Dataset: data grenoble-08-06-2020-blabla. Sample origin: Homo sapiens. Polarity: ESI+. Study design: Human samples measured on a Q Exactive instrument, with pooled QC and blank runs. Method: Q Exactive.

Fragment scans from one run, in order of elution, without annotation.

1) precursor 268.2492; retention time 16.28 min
MZ | INTENSITY
59.0328 | 280
61.0121 | 235
69.0716 | 94
73.0486 | 235
75.0278 | 334
77.0435 | 649
79.0228 | 146
83.0873 | 67
91.0592 | 811
93.0385 | 860
97.1032 | 124
105.0749 | 297
111.1187 | 59
119.0905 | 139
133.1064 | 81
147.1220 | 90
175.1533 | 56
216.8940 | 93
234.9044 | 111
244.8894 | 192
245.2328 | 1000
268.2491 | 259

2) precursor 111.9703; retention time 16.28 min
MZ | INTENSITY
70.9435 | 181
88.0060 | 155
88.9541 | 85
89.0038 | 1000
97.0113 | 122
98.0091 | 867
107.0143 | 70

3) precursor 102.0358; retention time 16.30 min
MZ | INTENSITY
56.0511 | 77
56.9664 | 369
57.0351 | 127
58.0667 | 52
60.0460 | 201
74.0617 | 63
79.0196 | 211
84.0461 | 100
85.0302 | 1000
87.0696 | 105
88.0249 | 146
97.0094 | 88

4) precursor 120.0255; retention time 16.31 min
MZ | INTENSITY
56.0510 | 43
58.0668 | 45
60.9882 | 53
61.0413 | 105
69.0486 | 55
70.0616 | 40
72.0824 | 42
72.9389 | 161
73.0863 | 37
74.0618 | 182
78.9320 | 51
78.9987 | 115
90.9497 | 39
92.0513 | 69
97.0094 | 521
102.0568 | 57
102.0931 | 141
103.0559 | 190
113.9654 | 425
120.0255 | 1000

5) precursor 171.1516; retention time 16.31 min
MZ | INTENSITY
55.0558 | 57
71.9310 | 77
72.0461 | 195
72.9388 | 87
78.9987 | 43
83.0872 | 63
89.0728 | 241
89.9416 | 220
97.0094 | 242
107.9522 | 204
120.0255 | 88
125.9629 | 247
130.0098 | 102
130.9683 | 314
148.0204 | 263
148.9791 | 1000
171.1515 | 334

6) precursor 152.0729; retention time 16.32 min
MZ | INTENSITY
70.9435 | 155
88.0060 | 51
88.9543 | 65
97.0112 | 35
110.0619 | 846
111.0460 | 40
111.9703 | 165
129.0220 | 48
129.9809 | 141
134.0621 | 38
152.0728 | 1000

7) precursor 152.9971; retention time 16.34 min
MZ | INTENSITY
55.0558 | 94
67.0559 | 80
69.0715 | 64
70.9435 | 905
79.0559 | 142
83.0509 | 390
88.9541 | 260
93.0717 | 123
97.0664 | 78
106.9647 | 42
107.0508 | 43
107.0873 | 74
111.0653 | 67
111.9702 | 1000
129.9808 | 820
130.0183 | 43

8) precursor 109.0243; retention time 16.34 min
MZ | INTENSITY
67.0558 | 68
77.0027 | 87
86.0081 | 1000
87.0058 | 456
95.0134 | 132
96.0112 | 67

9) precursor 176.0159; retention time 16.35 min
MZ | INTENSITY
55.9360 | 134
72.9388 | 40
78.9987 | 69
88.9701 | 46
90.9493 | 49
97.0094 | 303
106.9938 | 277
125.0044 | 1000
125.9628 | 47
128.9526 | 172
135.9472 | 86
146.9633 | 199
148.0205 | 53
153.9580 | 94
158.0050 | 195
166.0317 | 43
176.0157 | 213

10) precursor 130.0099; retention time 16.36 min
MZ | INTENSITY
78.9987 | 108
84.0461 | 94
84.0825 | 197
97.0094 | 1000
120.0254 | 258
125.9629 | 65

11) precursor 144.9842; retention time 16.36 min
MZ | INTENSITY
53.0400 | 53
55.0194 | 45
62.9306 | 149
71.0508 | 312
81.0353 | 95
85.0301 | 50
99.0459 | 1000
121.9680 | 587
127.0408 | 269

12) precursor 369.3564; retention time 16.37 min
MZ | INTENSITY
55.0558 | 50
57.0715 | 59
67.0559 | 95
69.0715 | 90
81.0716 | 178
83.0873 | 83
93.0717 | 80
95.0873 | 211
97.1029 | 54
105.0716 | 103
107.0874 | 97
109.1030 | 181
119.0873 | 90
121.1031 | 72
123.1187 | 66
133.1029 | 63
135.1187 | 138
147.1189 | 255
149.1346 | 60
161.1346 | 182
175.1503 | 65
369.3562 | 1000
